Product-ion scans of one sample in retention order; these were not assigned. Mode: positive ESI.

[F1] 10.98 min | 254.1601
85.030; 5 / 127.040; 15 / 145.052; 43 / 163.060; 100 / 169.127; 3 / 180.085; 5 / 184.102; 2 / 197.122; 1 / 197.139; 5 / 254.160; 15

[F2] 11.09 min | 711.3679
155.082; 6 / 183.151; 8 / 189.090; 11 / 256.129; 9 / 268.133; 5 / 286.140; 86 / 341.221; 14 / 343.165; 29 / 369.210; 6 / 398.239; 6 / 408.218; 14 / 426.239; 6 / 485.160; 5 / 505.280; 8 / 523.294; 10 / 553.296; 32 / 693.359; 7 / 711.371; 100

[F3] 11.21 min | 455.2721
215.146; 2 / 227.141; 71 / 228.143; 100 / 229.145; 58 / 326.073; 2 / 367.090; 2

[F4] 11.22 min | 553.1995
165.085; 1 / 227.151; 6 / 240.990; 2 / 279.042; 2 / 283.070; 22 / 283.086; 4 / 311.097; 2 / 326.056; 6 / 327.065; 81 / 327.134; 4 / 345.065; 9 / 383.176; 2 / 403.127; 3 / 461.189; 2 / 497.225; 4 / 505.156; 2 / 507.190; 100 / 525.193; 3

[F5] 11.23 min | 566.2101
227.144; 8 / 310.066; 5 / 322.055; 7 / 340.073; 14 / 446.131; 18 / 460.152; 5 / 464.111; 5 / 484.155; 5 / 487.158; 19 / 500.164; 7 / 500.200; 7 / 502.193; 100 / 506.230; 5 / 507.183; 6 / 520.181; 12 / 520.213; 6 / 548.189; 52 / 548.211; 23

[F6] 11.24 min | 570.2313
269.992; 8 / 280.050; 2 / 283.001; 4 / 287.140; 2 / 326.058; 25 / 327.064; 3 / 344.067; 6 / 365.112; 2 / 450.121; 34 / 463.133; 12 / 463.177; 3 / 468.132; 4 / 478.190; 2 / 488.164; 1 / 506.182; 100 / 524.193; 9 / 524.241; 1 / 552.210; 20

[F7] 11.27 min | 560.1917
227.141; 28 / 246.005; 16 / 259.971; 20 / 272.970; 15 / 288.051; 60 / 316.033; 29 / 317.041; 41 / 334.055; 33 / 400.131; 14 / 471.143; 13 / 486.090; 29 / 496.190; 15 / 499.092; 32 / 499.109; 37 / 504.171; 10 / 514.188; 16 / 514.209; 40 / 542.155; 100

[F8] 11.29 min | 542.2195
241.999; 3 / 252.055; 1 / 280.052; 1 / 298.061; 1 / 316.069; 1 / 365.107; 2 / 366.111; 3 / 435.132; 1 / 450.121; 41 / 463.129; 11 / 468.131; 4 / 478.185; 2 / 488.168; 1 / 506.183; 100 / 524.192; 18

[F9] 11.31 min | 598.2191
227.140; 5 / 269.994; 21 / 283.047; 7 / 285.050; 9 / 326.058; 46 / 326.096; 6 / 327.067; 20 / 331.059; 8 / 372.058; 6 / 372.096; 41 / 450.121; 27 / 463.127; 16 / 488.167; 4 / 506.184; 100 / 511.186; 27 / 524.206; 8 / 552.188; 22 / 552.235; 6

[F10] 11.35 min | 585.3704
202.107; 3 / 227.139; 14 / 228.143; 1 / 246.112; 2 / 265.087; 3 / 284.185; 3 / 286.140; 2 / 302.195; 2 / 359.180; 16 / 359.682; 4 / 385.274; 1 / 402.215; 2 / 467.342; 2 / 473.207; 7 / 485.353; 3 / 491.221; 18 / 492.211; 3 / 585.374; 100

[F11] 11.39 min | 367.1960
87.043; 5 / 111.052; 3 / 125.063; 3 / 133.090; 7 / 151.101; 4 / 173.078; 4 / 199.097; 5 / 227.138; 4 / 261.126; 6 / 261.147; 4 / 270.030; 5 / 280.063; 4 / 282.033; 5 / 323.171; 8 / 326.060; 84 / 326.097; 18 / 349.094; 10 / 367.199; 100

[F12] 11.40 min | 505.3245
122.053; 1 / 166.159; 3 / 184.170; 3 / 227.134; 3 / 261.119; 1 / 302.196; 3 / 327.228; 3 / 361.180; 1 / 367.251; 3 / 369.265; 1 / 467.348; 100 / 469.353; 11 / 505.323; 45

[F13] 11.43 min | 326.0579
182.154; 4 / 195.991; 3 / 212.960; 4 / 223.995; 3 / 227.019; 3 / 227.138; 3 / 227.982; 4 / 228.143; 3 / 236.995; 4 / 280.056; 8 / 282.027; 22 / 282.078; 4 / 283.002; 16 / 297.060; 7 / 298.069; 4 / 308.056; 4 / 308.122; 3 / 326.059; 100

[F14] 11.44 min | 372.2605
73.049; 6 / 74.050; 3 / 89.060; 3 / 133.087; 12 / 177.113; 9 / 221.142; 5 / 239.153; 2 / 267.001; 18 / 267.999; 44 / 269.984; 4 / 282.029; 5 / 282.052; 5 / 285.058; 3 / 326.055; 48 / 326.090; 7 / 327.203; 65 / 356.071; 100 / 372.263; 29

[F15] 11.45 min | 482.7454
116.070; 12 / 143.082; 5 / 143.121; 10 / 171.075; 16 / 173.093; 17 / 268.134; 7 / 286.140; 100 / 287.143; 9 / 311.182; 4 / 339.171; 15 / 341.146; 5 / 381.181; 5 / 384.194; 6 / 388.683; 8 / 396.180; 7 / 410.232; 7 / 438.185; 4 / 438.203; 9

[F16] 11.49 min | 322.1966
123.119; 3 / 158.972; 9 / 175.977; 5 / 188.012; 9 / 188.986; 19 / 193.141; 5 / 202.107; 11 / 203.056; 8 / 220.084; 4 / 234.019; 26 / 252.136; 7 / 260.112; 30 / 272.150; 35 / 286.132; 4 / 294.166; 6 / 302.203; 12 / 304.163; 5 / 322.196; 100

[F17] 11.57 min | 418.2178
70.067; 91 / 127.085; 40 / 155.082; 39 / 183.151; 61 / 187.110; 40 / 189.089; 57 / 212.104; 37 / 284.015; 50 / 286.145; 100 / 297.185; 51 / 303.108; 38 / 356.076; 45 / 357.179; 60 / 372.087; 65 / 400.113; 47 / 400.135; 43 / 400.218; 59 / 401.253; 47

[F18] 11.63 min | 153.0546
79.000; 2 / 89.059; 2 / 93.033; 3 / 93.073; 1 / 95.050; 1 / 95.080; 2 / 97.029; 3 / 97.066; 3 / 107.049; 100 / 107.087; 4 / 121.028; 10 / 125.058; 2 / 125.064; 6 / 135.042; 40 / 135.111; 12 / 135.121; 5 / 153.056; 83

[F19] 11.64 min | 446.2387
123.114; 6 / 147.065; 8 / 184.169; 11 / 202.108; 34 / 227.126; 8 / 246.134; 25 / 284.690; 14 / 285.179; 7 / 285.194; 7 / 302.187; 6 / 324.212; 11 / 334.722; 9 / 334.737; 11 / 335.235; 25 / 341.003; 11 / 341.027; 29 / 342.020; 100 / 430.087; 15

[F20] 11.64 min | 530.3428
170.151; 37 / 183.163; 8 / 286.160; 5 / 302.192; 6 / 302.211; 4 / 385.256; 13 / 421.276; 5 / 421.313; 16 / 439.312; 39 / 451.316; 9 / 453.324; 16 / 453.356; 15 / 454.346; 12 / 467.319; 8 / 467.347; 18 / 467.370; 10 / 469.328; 8 / 530.348; 100

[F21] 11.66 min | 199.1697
69.071; 30 / 70.077; 5 / 71.051; 10 / 83.089; 6 / 111.040; 12 / 111.119; 100 / 123.045; 15 / 139.043; 7 / 140.047; 46 / 153.061; 6 / 153.091; 6 / 153.134; 6 / 155.070; 38 / 157.972; 19 / 171.075; 12 / 181.050; 18 / 181.082; 6 / 199.168; 59

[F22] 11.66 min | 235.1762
86.098; 6 / 86.109; 1 / 123.044; 5 / 142.946; 4 / 145.995; 1 / 159.980; 3 / 160.955; 2 / 161.953; 2 / 175.153; 2 / 177.169; 2 / 179.102; 2 / 179.111; 4 / 188.985; 2 / 189.986; 13 / 191.178; 2 / 217.197; 22 / 218.118; 4 / 235.177; 100

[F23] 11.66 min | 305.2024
123.118; 35 / 143.091; 15 / 145.058; 33 / 189.133; 12 / 193.143; 14 / 202.108; 61 / 203.109; 24 / 217.158; 30 / 227.060; 14 / 227.140; 22 / 246.139; 35 / 247.124; 27 / 265.163; 15 / 271.833; 39 / 284.180; 11 / 287.091; 38 / 302.198; 100 / 305.203; 79

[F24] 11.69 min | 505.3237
189.078; 1 / 302.190; 3 / 467.349; 100 / 469.362; 18 / 469.390; 2 / 470.281; 6 / 487.174; 2

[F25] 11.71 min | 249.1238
75.026; 2 / 91.058; 3 / 137.057; 2 / 157.033; 5 / 157.103; 3 / 158.106; 4 / 159.002; 2 / 161.017; 2 / 161.090; 6 / 175.138; 2 / 185.094; 4 / 203.075; 3 / 205.099; 2 / 207.082; 31 / 221.143; 2 / 231.051; 6 / 231.119; 15 / 249.123; 100

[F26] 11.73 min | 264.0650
102.092; 25 / 123.117; 44 / 136.074; 28 / 138.095; 21 / 140.043; 19 / 143.095; 26 / 145.050; 24 / 158.970; 45 / 172.987; 22 / 175.974; 19 / 188.013; 26 / 193.141; 70 / 202.106; 100 / 203.109; 30 / 206.022; 32 / 207.022; 22 / 218.079; 83 / 236.082; 31

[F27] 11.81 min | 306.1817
123.119; 16 / 143.094; 45 / 145.061; 17 / 202.100; 31 / 218.083; 15 / 219.162; 26 / 219.180; 61 / 228.131; 13 / 236.092; 18 / 245.142; 45 / 260.077; 19 / 261.114; 45 / 261.124; 100 / 264.122; 47 / 265.163; 87 / 278.171; 14 / 288.134; 24 / 302.202; 15

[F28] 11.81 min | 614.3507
129.102; 13 / 189.084; 57 / 211.141; 6 / 225.158; 14 / 256.169; 8 / 270.178; 8 / 282.179; 7 / 299.194; 8 / 299.215; 15 / 313.187; 47 / 324.233; 35 / 327.202; 73 / 359.195; 9 / 398.277; 100 / 426.242; 13 / 426.274; 70 / 599.372; 12 / 599.416; 10

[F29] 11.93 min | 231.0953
129.058; 4 / 140.996; 8 / 143.138; 3 / 143.960; 10 / 153.102; 4 / 157.088; 12 / 171.101; 4 / 171.121; 4 / 173.011; 6 / 181.097; 100 / 182.106; 7 / 183.099; 18 / 183.114; 9 / 184.997; 6 / 185.039; 7 / 185.127; 3 / 185.157; 4 / 213.115; 15

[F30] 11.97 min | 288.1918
81.069; 8 / 123.115; 33 / 124.121; 6 / 143.094; 29 / 145.047; 20 / 156.103; 7 / 162.074; 9 / 169.096; 7 / 184.135; 10 / 190.125; 6 / 193.137; 7 / 199.141; 8 / 200.149; 24 / 202.106; 100 / 203.110; 18 / 243.145; 30 / 245.147; 23 / 284.183; 15

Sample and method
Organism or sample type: Aspergillus sydowii
Acquired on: TripleTOF 5600
Strain: EXF-12860
Treatment: 1 M NaCl (optimal)
Method: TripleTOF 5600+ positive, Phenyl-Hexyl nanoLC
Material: culture supernatant
Time: 4 days
Study: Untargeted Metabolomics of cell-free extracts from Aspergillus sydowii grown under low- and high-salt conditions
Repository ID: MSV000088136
